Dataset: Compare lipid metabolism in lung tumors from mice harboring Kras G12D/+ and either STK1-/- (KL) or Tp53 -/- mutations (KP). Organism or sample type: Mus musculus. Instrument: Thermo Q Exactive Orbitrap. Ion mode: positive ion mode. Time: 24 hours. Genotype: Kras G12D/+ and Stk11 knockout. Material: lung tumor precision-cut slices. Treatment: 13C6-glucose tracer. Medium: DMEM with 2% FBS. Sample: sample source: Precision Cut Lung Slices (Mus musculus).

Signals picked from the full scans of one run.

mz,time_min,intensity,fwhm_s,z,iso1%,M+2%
1519.229,12.24,1.7e6,2,-,-,-
900.801,12.24,1.3e6,4,-,-,-
1514.216,12.24,1.1e6,5,-,-,-
1518.220,12.24,1.0e6,4,-,-,-
1534.118,12.24,1.3e6,15,1,120,-
1476.159,12.24,9.0e5,4,-,-,-
787.675,12.25,1.3e6,6,1,66,-
818.605,12.26,7.8e6,7,-,-,-
1533.200,12.26,3.1e6,5,1,90,94
1566.148,12.26,1.2e6,7,-,-,-
1427.067,12.26,1.1e6,5,1,82,-
798.540,12.26,1.1e6,8,-,-,-
822.600,12.26,1.1e6,8,-,-,-
546.524,12.26,8.5e5,5,-,-,-
779.647,12.27,6.8e6,6,1,26,20
1493.135,12.27,2.7e6,6,-,-,-
1465.123,12.27,2.0e6,8,-,-,-
1463.113,12.28,4.4e6,9,-,-,-
585.524,12.28,2.1e6,6,-,-,-
1452.066,12.28,2.1e6,8,1,73,-
1442.058,12.28,2.0e6,5,1,112,-
1516.140,12.28,1.2e6,7,-,-,-
785.668,12.28,1.1e6,6,-,-,-
561.525,12.28,8.0e5,5,-,-,-
1510.120,12.29,7.7e6,7,1,100,60
819.609,12.29,4.6e6,6,-,-,-
1567.149,12.29,1.4e6,8,-,-,-
1551.153,12.29,1.2e6,7,-,-,-
791.688,12.29,1.1e6,5,-,-,-
779.568,12.29,8.5e5,6,-,-,-
770.871,12.29,7.4e5,7,-,-,-
1478.115,12.30,6.2e6,5,1,96,59
1444.072,12.30,3.6e6,4,1,67,-
705.552,12.30,3.1e6,5,1,46,-
1452.103,12.30,2.4e6,4,1,63,-
730.575,12.30,1.9e6,7,-,-,-
559.504,12.30,1.5e6,6,-,-,-
1578.186,12.30,1.4e6,10,-,-,-
1468.073,12.30,1.4e6,5,-,-,-
1455.109,12.30,1.1e6,6,-,-,-
789.681,12.30,1.1e6,6,-,-,-
1447.082,12.30,1.1e6,4,1,93,-
609.524,12.30,8.7e5,9,-,-,-
1508.163,12.31,3.5e6,4,1,89,-
577.519,12.31,3.3e6,6,1,54,-
1476.076,12.31,2.8e6,7,1,77,-
524.466,12.31,2.1e6,5,1,39,-
1469.076,12.31,2.0e6,4,1,59,-
786.581,12.31,1.7e6,6,-,-,-
731.580,12.31,1.7e6,6,-,-,-
772.524,12.31,1.5e6,6,1,67,-
1500.083,12.31,1.2e6,4,-,-,-
551.572,12.31,1.0e6,4,-,-,-
1436.066,12.31,8.3e5,3,-,-,-
586.527,12.31,8.2e5,7,-,-,-
688.527,12.31,2.1e6,5,1,34,-
556.493,12.31,1.8e6,6,1,35,-
759.622,12.31,1.1e6,4,-,-,-
994.785,12.31,1.1e6,9,-,-,-
743.531,12.31,9.2e5,6,-,-,-
521.456,12.32,3.7e6,5,1,31,-
556.588,12.32,9.5e5,4,-,-,-
717.526,12.32,9.4e5,13,-,-,-
704.577,12.32,9.0e5,14,-,-,-
564.615,12.32,8.9e5,4,-,-,-
1554.182,12.33,5.9e6,6,1,96,51
785.577,12.33,3.0e6,9,-,-,-
820.738,12.33,2.5e6,7,-,-,-
752.598,12.33,2.3e6,4,-,-,-
552.575,12.33,2.2e6,4,1,28,-
1483.143,12.33,1.8e6,6,-,-,-
522.524,12.33,1.7e6,5,-,-,-
548.562,12.33,1.7e6,5,-,-,-
799.622,12.33,1.3e6,4,-,-,-
546.555,12.33,1.2e6,3,-,-,-
780.553,12.33,1.1e6,8,-,-,-
544.548,12.33,8.0e5,4,-,-,-
550.568,12.34,2.1e6,5,-,-,-
554.582,12.34,1.6e6,4,-,-,-
741.525,12.34,1.6e6,14,-,-,-
1579.189,12.34,1.3e6,11,-,-,-
709.548,12.34,1.1e6,11,-,-,-
1558.118,12.34,8.8e5,4,-,-,-
790.557,12.35,3.3e6,7,-,-,-
824.752,12.35,1.6e6,13,-,-,-
1558.198,12.35,1.4e6,6,1,63,-
1502.090,12.35,1.0e6,5,-,-,-
1585.139,12.35,8.7e5,3,-,-,-
732.590,12.36,7.8e6,6,1,45,-
856.582,12.36,3.1e6,5,1,57,-
580.493,12.36,1.8e6,4,-,-,-
1586.150,12.36,1.4e6,4,1,141,-
821.741,12.36,1.3e6,17,-,-,-
802.625,12.36,1.1e6,6,-,-,-
973.795,12.36,1.1e6,10,-,-,-
1564.211,12.36,1.0e6,4,-,-,-
1602.184,12.36,9.9e5,5,1,77,-
1539.199,12.36,8.2e5,8,-,-,-
1568.161,12.37,6.0e6,5,1,109,-
756.552,12.37,3.3e6,9,-,-,-
1628.200,12.37,2.2e6,4,1,67,37
1516.073,12.37,1.3e6,5,1,98,-
816.588,12.37,1.2e6,7,-,-,-
836.543,12.37,1.1e6,9,-,-,-
849.650,12.37,8.9e5,4,-,-,-
841.622,12.37,8.6e5,3,-,-,-
633.519,12.38,3.5e6,5,1,42,-
1526.113,12.38,2.9e6,4,1,63,41
1668.194,12.38,2.8e6,3,1,104,63
1552.127,12.38,2.8e6,5,1,117,-
861.668,12.38,2.7e6,6,1,67,-
906.790,12.38,2.2e6,12,-,-,-
745.622,12.38,1.8e6,4,-,-,-
690.543,12.38,1.6e6,6,-,-,-
956.806,12.38,1.4e6,28,1,76,-
901.804,12.38,1.3e6,8,-,-,-
1542.087,12.38,1.2e6,4,1,101,-
611.540,12.38,1.0e6,3,-,-,-
1559.124,12.38,1.0e6,4,1,136,-
767.539,12.38,9.7e5,14,-,-,-
778.564,12.38,8.8e5,6,-,-,-
680.524,12.38,8.4e5,3,-,-,-
531.462,12.38,8.2e5,4,-,-,-
722.511,12.38,7.5e5,6,-,-,-
630.509,12.38,4.4e6,4,1,33,-
1584.097,12.38,2.6e6,3,1,76,51
1626.146,12.38,2.4e6,4,1,97,50
1604.198,12.38,2.2e6,5,1,89,56
798.600,12.38,2.0e6,9,1,52,-
1580.198,12.38,2.0e6,7,1,87,-
651.535,12.38,1.9e6,4,1,50,-
804.592,12.38,1.9e6,4,1,63,-
791.561,12.38,1.6e6,9,-,-,-
1530.135,12.38,1.5e6,4,1,47,-
995.788,12.38,1.1e6,9,-,-,-
876.773,12.38,1.0e6,9,-,-,-
1649.211,12.38,9.9e5,3,1,75,-
697.591,12.38,9.8e5,12,-,-,-
730.538,12.38,7.8e5,5,-,-,-
814.535,12.39,2.4e6,4,1,57,-
1551.194,12.39,2.3e6,7,-,-,-
1518.086,12.39,2.0e6,4,1,82,-
1536.138,12.39,1.7e6,4,1,94,76
761.658,12.39,1.6e6,3,-,-,-
807.605,12.39,1.4e6,5,1,51,55
762.543,12.40,5.8e6,5,1,41,-
1644.193,12.40,4.9e6,4,1,140,71
1548.181,12.40,4.5e6,7,1,90,-
776.616,12.40,1.4e6,4,-,-,-
1311.851,12.40,1.4e6,5,1,77,-
746.626,12.40,9.5e5,5,-,-,-
1592.162,12.40,8.4e5,5,-,-,-
828.782,12.40,7.7e5,8,-,-,-
1602.144,12.41,5.0e6,4,1,96,46
832.582,12.41,4.0e6,6,1,59,-
825.650,12.41,1.7e6,5,-,-,-
818.626,12.41,1.6e6,3,1,59,-
1561.184,12.41,8.4e5,4,1,117,-
1532.141,12.41,7.3e5,3,-,-,-
1544.162,12.42,6.4e6,5,1,95,95
824.646,12.42,1.5e6,6,-,-,-
784.607,12.42,8.5e5,7,-,-,-
1560.095,12.43,2.9e6,5,1,106,70
1534.180,12.43,2.4e6,4,1,105,62
822.640,12.43,1.6e6,3,-,-,-
806.603,12.43,1.4e6,9,-,-,-
823.644,12.43,1.4e6,5,-,-,-
827.658,12.43,1.1e6,4,-,-,-
1540.202,12.43,7.8e5,3,-,-,-
797.637,12.44,4.4e6,5,-,-,-
1478.152,12.44,4.4e6,7,1,92,-
798.640,12.44,3.6e6,6,-,-,-
796.633,12.44,3.5e6,6,-,-,-
801.650,12.44,3.2e6,7,1,78,88
1552.166,12.44,2.4e6,5,1,113,-
780.591,12.44,2.1e6,6,1,63,-
1466.145,12.44,1.9e6,9,-,-,-
774.573,12.44,1.8e6,5,-,-,-
1492.073,12.44,1.3e6,12,1,81,-
1444.111,12.44,7.9e5,9,-,-,-
1536.097,12.45,7.5e6,5,1,116,49
724.593,12.45,6.9e6,4,1,54,-
1502.114,12.45,2.1e6,6,1,113,-
606.509,12.45,1.8e6,6,-,-,-
1494.088,12.45,1.8e6,7,1,86,58
1488.174,12.45,1.5e6,5,1,77,-
1582.208,12.45,1.0e6,7,1,96,-
1516.119,12.45,1.0e6,8,-,-,-
1452.136,12.45,5.7e6,7,1,91,-
627.534,12.45,3.9e6,8,1,63,15
1538.194,12.45,1.0e6,10,-,-,-
730.613,12.46,7.7e6,5,1,49,67
738.543,12.46,6.5e6,6,1,50,-
799.644,12.46,4.2e6,6,1,79,-
795.630,12.46,3.6e6,6,-,-,-
773.570,12.46,3.4e6,7,-,-,-
1337.867,12.46,3.0e6,12,1,80,32
790.536,12.46,2.8e6,8,1,46,-
1578.213,12.46,2.7e6,4,1,41,-
609.519,12.46,1.9e6,5,-,-,-
860.615,12.46,1.6e6,7,1,69,-
607.512,12.46,1.2e6,5,-,-,-
778.573,12.46,1.1e6,3,-,-,-
1445.114,12.46,8.6e5,9,-,-,-
1527.224,12.46,8.0e5,3,-,-,-
1512.095,12.47,5.3e6,5,1,71,57
794.626,12.47,3.9e6,6,-,-,-
773.614,12.47,3.6e6,9,1,29,-
1531.144,12.47,1.9e6,5,1,69,-
1467.152,12.47,1.6e6,6,-,-,-
805.664,12.47,1.3e6,8,-,-,-
1560.175,12.47,1.0e6,5,-,-,-
776.579,12.47,8.1e5,9,-,-,-
740.557,12.48,5.3e6,11,-,-,-
1462.121,12.48,4.4e6,5,1,127,81
603.535,12.48,2.5e6,6,1,46,-
1515.203,12.48,1.2e6,7,1,140,-
804.660,12.48,9.9e5,7,-,-,-
582.509,12.49,6.2e6,6,1,43,-
585.519,12.49,5.6e6,5,1,39,16
678.533,12.49,1.9e6,4,-,-,-
756.591,12.49,1.2e6,8,-,-,-
1444.073,12.49,1.0e6,6,1,83,-
728.559,12.50,5.3e6,7,1,55,-
550.482,12.50,4.1e6,6,1,45,-
1513.199,12.50,1.4e6,6,-,-,-
1488.133,12.51,5.5e6,7,1,72,36
1533.197,12.51,2.9e6,16,1,82,-
714.544,12.51,1.3e6,6,-,-,-
731.568,12.51,1.3e6,9,-,-,-
790.575,12.51,1.1e6,9,-,-,-
704.579,12.51,9.6e5,7,-,-,-
812.543,12.51,9.0e5,9,-,-,-
811.658,12.52,5.7e6,6,1,22,-
1480.166,12.52,3.7e6,13,1,91,-
656.524,12.52,3.4e6,6,1,39,-
659.534,12.52,3.0e6,6,1,44,-
584.515,12.52,7.4e5,5,-,-,-
737.646,12.52,3.7e6,6,1,33,55
782.605,12.52,3.3e6,6,1,52,-
1554.189,12.52,2.5e6,6,1,83,-
745.672,12.52,1.6e6,8,1,75,-
747.681,12.52,1.5e6,5,1,44,61
741.660,12.52,1.3e6,6,1,71,101
1459.169,12.52,1.1e6,5,-,-,-
1536.209,12.52,8.8e5,14,-,-,-
681.553,12.52,8.3e5,3,-,-,-
824.770,12.52,7.9e5,13,-,-,-
1454.149,12.53,6.3e6,8,1,89,42
547.472,12.53,3.8e6,7,1,48,-
1556.198,12.53,3.5e6,6,-,-,-
741.560,12.53,2.2e6,10,-,-,-
1497.200,12.53,1.3e6,5,1,80,-
827.780,12.53,1.3e6,9,-,-,-
758.605,12.54,3.1e6,5,1,41,-
537.535,12.54,2.3e6,7,1,43,-
822.626,12.54,1.3e6,6,-,-,-
1512.137,12.54,1.2e6,9,-,-,-
1494.185,12.54,1.1e6,4,-,-,-
809.778,12.54,9.0e5,9,-,-,-
797.579,12.55,4.7e6,5,1,37,-
678.544,12.55,4.5e6,5,1,43,15
1499.213,12.55,2.5e6,6,1,75,38
829.678,12.55,2.5e6,7,1,68,-
778.626,12.55,1.7e6,6,-,-,-
744.665,12.55,1.6e6,11,-,-,-
729.551,12.55,9.1e5,4,-,-,-
1565.224,12.55,9.1e5,5,1,75,-
777.610,12.56,6.2e6,6,1,37,-
875.771,12.56,4.2e6,15,-,-,-
1557.203,12.56,2.6e6,7,-,-,-
684.203,12.57,4.4e6,5,1,66,52
1458.166,12.57,2.1e6,5,-,-,-
1462.159,12.57,1.6e6,3,1,87,-
882.791,12.57,9.1e5,16,-,-,-
786.654,12.58,2.6e6,5,-,-,-
1421.114,12.58,1.7e6,5,-,-,-
551.503,12.58,9.8e5,38,-,-,-
842.636,12.58,7.6e5,6,-,-,-
820.621,12.58,6.2e6,6,1,55,-
1464.173,12.58,4.8e6,6,1,89,-
730.540,12.58,4.3e6,5,1,58,-
1514.195,12.58,1.6e6,5,-,-,-
764.559,12.58,1.5e6,9,1,70,-
1496.102,12.58,1.5e6,5,1,82,-
808.774,12.58,1.3e6,21,-,-,-
1446.087,12.58,1.2e6,5,1,66,-
1549.230,12.58,7.8e5,3,-,-,-
1422.126,12.59,4.5e6,6,1,96,44
1446.129,12.59,1.6e6,5,1,115,-
1484.184,12.59,1.4e6,16,-,-,-
636.538,12.59,1.3e6,6,-,-,-
1426.064,12.59,1.0e6,6,-,-,-
1428.078,12.59,9.9e5,5,-,-,-
561.524,12.60,4.8e6,6,1,50,-
1470.087,12.60,2.3e6,6,1,74,-
1482.173,12.60,2.3e6,11,-,-,-
798.655,12.60,2.0e6,6,-,-,-
1436.103,12.60,1.8e6,5,1,88,44
1420.110,12.60,1.5e6,5,-,-,-
828.641,12.60,1.2e6,5,-,-,-
890.817,12.60,8.1e5,7,-,-,-
1454.095,12.61,5.8e6,4,1,79,46
575.540,12.61,2.6e6,5,-,-,-
906.790,12.61,2.5e6,20,-,-,-
1490.189,12.61,2.5e6,5,1,75,-
661.612,12.61,1.1e6,5,-,-,-
1472.142,12.61,1.1e6,9,1,111,49
876.773,12.61,1.1e6,16,-,-,-
1439.118,12.61,9.2e5,6,1,66,-
1466.186,12.62,4.6e6,7,1,108,44
813.770,12.62,3.9e6,15,1,71,-
831.695,12.62,1.3e6,5,1,80,-
808.620,12.62,9.6e5,6,-,-,-
1540.205,12.62,9.4e5,3,1,103,-
862.807,12.62,8.3e5,14,-,-,-
1470.128,12.62,7.8e5,9,-,-,-
716.594,12.62,7.7e5,14,-,-,-
1448.140,12.63,4.1e6,5,1,87,57
797.652,12.63,3.9e6,5,-,-,-
540.503,12.63,3.8e6,5,1,38,-
1472.100,12.63,1.4e6,8,1,88,-
591.498,12.63,9.1e5,14,-,-,-
884.769,12.63,8.6e5,12,-,-,-
611.534,12.64,6.9e6,7,1,31,-
709.550,12.64,6.2e6,6,1,44,-
903.811,12.64,2.1e6,20,1,68,32
859.798,12.64,2.1e6,17,-,-,-
755.636,12.64,2.0e6,7,-,-,-
576.544,12.64,1.0e6,5,-,-,-
763.664,12.64,1.0e6,12,-,-,-
690.543,12.64,8.8e5,8,-,-,-
594.508,12.64,7.6e5,4,-,-,-
573.487,12.65,3.8e6,6,1,42,-
576.497,12.65,3.1e6,7,1,41,-
1498.156,12.65,1.9e6,5,1,85,-
1492.203,12.65,5.4e6,5,1,95,45
756.635,12.65,3.6e6,7,1,60,-
510.524,12.65,9.7e5,5,-,-,-
820.643,12.65,8.9e5,4,-,-,-
751.622,12.66,5.9e6,7,1,43,48
848.616,12.66,3.0e6,6,1,52,-
563.540,12.66,2.8e6,5,1,39,-
607.391,12.66,2.4e6,4,1,27,-
853.777,12.66,2.3e6,16,-,-,-
733.594,12.66,2.0e6,6,-,-,-
1478.095,12.66,1.9e6,5,1,86,-
910.822,12.66,1.8e6,19,1,58,-
758.646,12.66,1.6e6,8,-,-,-
1495.216,12.66,1.4e6,5,1,54,-
827.664,12.66,9.1e5,6,-,-,-
713.589,12.66,9.0e5,4,-,-,-
711.557,12.66,9.0e5,4,-,-,-
715.596,12.66,8.2e5,4,-,-,-
821.645,12.66,7.5e5,5,-,-,-
1342.927,12.67,5.1e6,4,1,89,47
1558.213,12.67,2.7e6,8,1,114,77
893.832,12.67,2.3e6,18,1,74,-
685.435,12.67,1.6e6,6,1,54,-
1522.158,12.67,1.4e6,4,1,119,-
1542.219,12.67,1.2e6,5,1,92,-
1325.900,12.67,1.0e6,3,1,86,-
835.668,12.68,2.7e6,6,1,42,-
1501.176,12.68,9.8e5,7,-,-,-
1588.169,12.68,9.4e5,4,1,154,-
822.648,12.68,9.3e5,3,-,-,-
779.567,12.69,4.8e6,4,1,29,-
730.564,12.69,2.5e6,4,1,31,-
798.540,12.69,2.0e6,6,1,58,-
855.784,12.69,1.8e6,16,-,-,-
900.803,12.69,1.8e6,13,-,-,-
861.804,12.69,1.6e6,20,-,-,-
907.793,12.69,1.4e6,20,-,-,-
774.582,12.69,1.2e6,5,1,56,-
1586.226,12.69,9.2e5,8,1,70,-
1546.119,12.69,9.2e5,6,-,-,-
978.848,12.69,8.8e5,22,-,-,-
928.796,12.69,8.7e5,17,-,-,-
772.696,12.69,8.2e5,24,-,-,-
524.540,12.70,4.0e6,3,1,35,-
857.791,12.70,2.2e6,17,1,63,-
818.634,12.70,2.0e6,7,1,40,-
1552.110,12.70,1.0e6,3,1,102,-
931.807,12.70,8.7e5,19,-,-,-
1134.788,12.71,1.0e6,8,1,89,-
668.523,12.71,9.8e5,5,-,-,-
624.236,12.71,7.9e5,5,-,-,-
647.503,12.71,7.9e5,4,-,-,-
548.540,12.72,7.6e6,5,1,47,-
734.604,12.72,6.4e6,4,1,40,13
632.524,12.72,5.9e6,5,1,41,-
566.550,12.72,5.6e6,5,1,45,9
635.534,12.72,3.7e6,5,-,-,-
791.697,12.72,1.6e6,7,1,58,-
665.513,12.72,1.5e6,6,-,-,-
863.810,12.72,1.1e6,16,-,-,-
552.497,12.72,8.7e5,4,-,-,-
844.606,12.72,7.6e5,21,-,-,-
788.543,12.72,7.5e5,10,-,-,-
720.555,12.72,5.0e6,7,1,43,16
